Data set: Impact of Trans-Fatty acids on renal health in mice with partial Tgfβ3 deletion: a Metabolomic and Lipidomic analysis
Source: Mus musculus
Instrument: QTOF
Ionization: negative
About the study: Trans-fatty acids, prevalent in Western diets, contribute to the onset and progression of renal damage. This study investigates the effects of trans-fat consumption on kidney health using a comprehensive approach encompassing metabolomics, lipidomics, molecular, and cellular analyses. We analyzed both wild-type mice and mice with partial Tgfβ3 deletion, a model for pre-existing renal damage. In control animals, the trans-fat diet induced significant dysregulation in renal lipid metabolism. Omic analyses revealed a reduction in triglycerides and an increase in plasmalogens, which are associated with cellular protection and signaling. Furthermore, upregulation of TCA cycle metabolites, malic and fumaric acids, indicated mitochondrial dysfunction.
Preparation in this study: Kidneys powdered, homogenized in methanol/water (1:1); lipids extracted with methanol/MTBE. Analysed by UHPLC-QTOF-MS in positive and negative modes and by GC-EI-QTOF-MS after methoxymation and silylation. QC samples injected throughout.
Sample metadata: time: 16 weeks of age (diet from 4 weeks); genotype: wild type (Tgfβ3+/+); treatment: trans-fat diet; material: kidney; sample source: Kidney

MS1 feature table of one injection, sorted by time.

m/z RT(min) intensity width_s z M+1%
233.945 32.18 9.8e2 50 - -
802.815 32.18 9.5e2 48 - -
1046.944 32.20 9.1e2 37 - -
452.922 32.22 3.4e3 45 - -
786.840 32.22 9.7e2 45 - -
724.871 32.23 1.8e3 35 - -
114.948 32.23 1.0e3 13 - -
157.010 32.25 1.2e3 36 - -
588.897 32.27 3.7e3 37 - -
159.894 32.27 3.1e3 102 - -
598.853 32.27 1.6e3 48 - -
461.881 32.27 1.1e3 81 - -
1026.942 32.27 9.3e2 53 - -
194.924 32.28 2.5e3 63 - -
656.884 32.32 2.5e3 36 - -
160.893 32.35 3.8e3 94 - -
520.909 32.35 3.5e3 38 - -
792.856 32.35 1.3e3 29 - -
144.897 32.37 2.3e3 98 - -
734.826 32.37 1.4e3 57 - -
219.951 32.37 9.4e2 8 - -
760.967 32.37 8.8e2 43 - -
203.941 32.38 1.8e3 48 - -
600.853 32.38 8.9e2 33 - -
158.893 32.40 2.2e3 93 - -
530.866 32.40 1.2e3 59 - -
250.145 32.40 1.1e3 120 - -
597.855 32.40 1.1e3 45 - -
665.841 32.40 1.0e3 30 - -
262.911 32.40 9.7e2 40 - -
976.945 32.40 9.0e2 60 - -
196.921 32.42 1.4e3 116 - -
398.886 32.43 1.5e3 49 - -
270.982 32.43 1.1e3 6 - -
710.969 32.43 9.5e2 45 - -
466.874 32.45 8.7e2 34 - -
156.895 32.47 3.4e3 95 - -
328.904 32.47 1.5e3 42 - -
330.899 32.47 1.3e3 60 - -
104.929 32.48 3.1e3 28 - -
